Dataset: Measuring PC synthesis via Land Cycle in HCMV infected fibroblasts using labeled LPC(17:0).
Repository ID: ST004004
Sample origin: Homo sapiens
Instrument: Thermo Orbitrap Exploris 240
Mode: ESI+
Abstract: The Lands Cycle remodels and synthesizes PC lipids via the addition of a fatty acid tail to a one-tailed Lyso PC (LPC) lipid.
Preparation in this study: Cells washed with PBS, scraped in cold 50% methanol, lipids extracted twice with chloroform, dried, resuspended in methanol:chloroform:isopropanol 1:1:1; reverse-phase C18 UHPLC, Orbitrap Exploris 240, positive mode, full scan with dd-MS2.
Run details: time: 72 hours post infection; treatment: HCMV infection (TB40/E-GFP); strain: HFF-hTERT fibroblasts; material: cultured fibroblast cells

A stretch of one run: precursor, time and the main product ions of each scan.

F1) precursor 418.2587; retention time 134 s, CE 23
```text
- 187.1608 [0.96]
- 297.7433 [0.92]
- 337.3893 [1.00]
- 343.7699 [0.97]
- 410.2136 [0.96]
```

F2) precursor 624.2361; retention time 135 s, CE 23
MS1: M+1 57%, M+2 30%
```text
- 65.9678 [0.85]
- 67.1758 [0.76]
- 78.3697 [0.94]
- 240.4835 [0.79]
- 273.9618 [0.82]
- 447.7776 [1.00]
```

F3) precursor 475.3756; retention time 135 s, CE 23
```text
- 59.0451 [0.91]
- 108.8850 [0.86]
- 120.1487 [0.94]
- 287.2151 [0.98]
- 350.3291 [0.92]
- 440.9847 [1.00]
- 448.1800 [0.99]
```

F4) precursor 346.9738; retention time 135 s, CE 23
```text
- 105.8564 [0.05]
- 245.9860 [0.05]
- 276.9861 [0.06]
- 291.0021 [0.93]
- 305.0179 [0.93]
- 309.0125 [0.08]
- 323.0282 [0.06]
- 327.9732 [0.05]
- 332.9583 [0.07]
- 346.9737 [1.00]
```

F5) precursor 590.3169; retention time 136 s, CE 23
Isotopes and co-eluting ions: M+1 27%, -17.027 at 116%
```text
- 80.9476 [0.44]
- 104.9173 [0.39]
- 331.1118 [0.61]
- 523.0407 [1.00]
- 567.8746 [0.35]
```

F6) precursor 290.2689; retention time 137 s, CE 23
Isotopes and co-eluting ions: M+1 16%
```text
- 242.2480 [0.01]
- 246.9759 [0.01]
- 260.9913 [0.01]
- 276.9862 [0.09]
- 290.2689 [1.00]
```

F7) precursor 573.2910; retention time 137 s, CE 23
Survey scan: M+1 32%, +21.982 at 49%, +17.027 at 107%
```text
- 93.0680 [0.46]
- 144.9126 [0.52]
- 153.0543 [0.53]
- 393.1779 [0.60]
- 498.9311 [1.00]
- 511.9717 [0.62]
```

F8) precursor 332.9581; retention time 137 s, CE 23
```text
- 62.9817 [0.08]
- 275.0074 [0.06]
- 276.9858 [0.11]
- 291.0014 [0.21]
- 296.1666 [0.04]
- 303.0385 [0.05]
- 305.0173 [0.15]
- 318.9424 [0.09]
- 332.9579 [1.00]
```

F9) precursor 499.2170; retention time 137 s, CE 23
```text
- 80.9477 [0.24]
- 90.8763 [0.18]
- 211.0723 [0.17]
- 295.0084 [0.31]
- 309.2174 [0.18]
- 313.0190 [0.19]
- 331.1133 [0.20]
- 410.9344 [0.24]
- 415.3134 [0.22]
- 441.0134 [1.00]
```

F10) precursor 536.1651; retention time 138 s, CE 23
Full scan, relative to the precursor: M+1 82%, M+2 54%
```text
- 111.9185 [0.36]
- 281.0503 [0.46]
- 299.0618 [1.00]
- 424.9350 [0.32]
- 503.1060 [0.63]
```

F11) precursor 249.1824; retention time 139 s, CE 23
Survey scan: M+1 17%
```text
- 248.9548 [0.01]
- 249.1824 [1.00]
```

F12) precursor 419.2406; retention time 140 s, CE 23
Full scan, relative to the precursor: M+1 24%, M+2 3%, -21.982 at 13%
```text
- 56.9316 [0.01]
- 80.9476 [0.01]
- 336.7874 [0.01]
- 419.2402 [1.00]
```

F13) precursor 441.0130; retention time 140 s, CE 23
```text
- 80.9479 [0.67]
- 104.9125 [0.10]
- 246.9548 [0.14]
- 311.1297 [1.00]
- 312.1330 [0.34]
- 331.1123 [0.14]
- 366.9413 [0.15]
- 441.0121 [0.39]
```

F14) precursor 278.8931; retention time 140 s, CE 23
```text
- 62.0366 [0.15]
- 76.0050 [0.16]
- 80.9479 [1.00]
- 106.8864 [0.13]
- 243.2110 [0.18]
- 264.9689 [0.18]
- 274.1367 [0.17]
```

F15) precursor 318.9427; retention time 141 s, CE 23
```text
- 56.9250 [0.04]
- 80.9476 [0.04]
- 135.1369 [0.04]
- 174.0533 [0.04]
- 203.2542 [0.05]
- 275.0066 [0.19]
- 276.9858 [0.11]
- 291.0027 [0.05]
- 305.0173 [1.00]
- 318.9420 [0.56]
```

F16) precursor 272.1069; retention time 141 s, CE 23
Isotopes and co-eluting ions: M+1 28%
```text
- 81.1049 [0.03]
- 124.1659 [0.04]
- 272.1070 [1.00]
```

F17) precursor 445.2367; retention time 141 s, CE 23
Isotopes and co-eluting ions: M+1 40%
```text
- 66.8894 [0.02]
- 112.9274 [0.02]
- 137.8674 [0.02]
- 143.8761 [0.02]
- 327.1408 [0.03]
- 356.1919 [0.02]
- 359.0281 [0.03]
- 429.0892 [0.03]
- 435.3179 [0.02]
- 445.2368 [1.00]
```

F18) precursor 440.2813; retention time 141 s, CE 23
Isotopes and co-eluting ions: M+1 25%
```text
- 80.9478 [0.24]
- 84.9731 [0.08]
- 172.8809 [0.08]
- 191.1296 [0.07]
- 200.0980 [0.10]
- 202.0657 [0.12]
- 246.7196 [0.08]
- 248.9696 [0.07]
- 311.1295 [1.00]
- 440.2794 [0.21]
```

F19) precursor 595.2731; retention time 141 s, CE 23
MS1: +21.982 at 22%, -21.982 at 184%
```text
- 103.8930 [0.03]
- 103.8977 [0.03]
- 217.9663 [0.03]
- 521.1990 [0.06]
- 551.2810 [0.04]
- 595.2724 [1.00]
```

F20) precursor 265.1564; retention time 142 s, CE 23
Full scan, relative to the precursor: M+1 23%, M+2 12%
```text
- 58.9086 [0.27]
- 155.9231 [0.30]
- 209.1174 [1.00]
```

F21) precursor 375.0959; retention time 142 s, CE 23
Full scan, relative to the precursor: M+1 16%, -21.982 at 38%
```text
- 276.9867 [0.23]
- 291.0018 [1.00]
- 309.0123 [0.10]
- 332.9595 [0.07]
```

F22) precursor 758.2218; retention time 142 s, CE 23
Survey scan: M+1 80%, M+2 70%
```text
- 80.9480 [0.16]
- 221.0847 [0.20]
- 239.0949 [0.22]
- 281.0512 [0.32]
- 299.0619 [1.00]
- 355.0703 [0.42]
- 359.0278 [0.38]
- 415.0366 [0.43]
- 429.0885 [0.65]
- 503.1081 [0.72]
```

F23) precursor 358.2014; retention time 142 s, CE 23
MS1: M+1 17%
```text
- 150.1861 [0.55]
- 297.2416 [0.95]
- 358.2036 [1.00]
```

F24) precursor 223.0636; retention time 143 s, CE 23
```text
- 51.9493 [0.06]
- 105.0792 [0.06]
- 113.9755 [0.05]
- 135.1169 [0.09]
- 167.1424 [0.12]
- 203.0849 [0.24]
- 207.0320 [0.08]
- 223.0635 [1.00]
```

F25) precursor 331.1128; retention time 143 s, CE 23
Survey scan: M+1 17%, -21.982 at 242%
```text
- 62.9817 [0.41]
- 80.9479 [0.03]
- 89.9028 [0.02]
- 109.9970 [0.02]
- 179.9461 [0.02]
- 213.0493 [0.03]
- 231.0606 [0.05]
- 331.1127 [1.00]
```

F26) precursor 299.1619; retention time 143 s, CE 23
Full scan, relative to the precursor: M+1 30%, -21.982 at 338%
```text
- 232.7705 [0.09]
- 299.1630 [1.00]
```

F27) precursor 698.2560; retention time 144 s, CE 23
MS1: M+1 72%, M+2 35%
```text
- 80.9479 [1.00]
- 84.1116 [0.45]
- 166.9446 [0.46]
- 170.8185 [0.51]
- 202.0888 [0.80]
- 221.0855 [0.51]
- 239.0947 [0.89]
- 295.1031 [0.95]
- 369.1226 [0.83]
- 390.3479 [0.44]
```

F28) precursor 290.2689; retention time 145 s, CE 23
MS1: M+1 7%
```text
- 246.9754 [0.07]
- 260.9908 [0.07]
- 275.2776 [0.05]
- 276.9862 [1.00]
- 277.9863 [0.14]
- 290.2688 [0.05]
```

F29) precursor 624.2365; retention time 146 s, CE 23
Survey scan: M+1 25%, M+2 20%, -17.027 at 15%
```text
- 85.0061 [0.82]
- 105.1123 [0.80]
- 110.9241 [0.77]
- 352.7632 [0.87]
- 378.1258 [0.92]
- 453.7637 [0.83]
- 554.7345 [0.89]
- 558.6748 [1.00]
- 586.9363 [0.95]
```

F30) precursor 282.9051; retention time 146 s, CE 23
```text
- 71.9133 [0.92]
- 159.1021 [1.00]
- 187.0658 [0.92]
- 190.0177 [0.77]
- 247.9637 [0.90]
- 267.2903 [0.99]
```
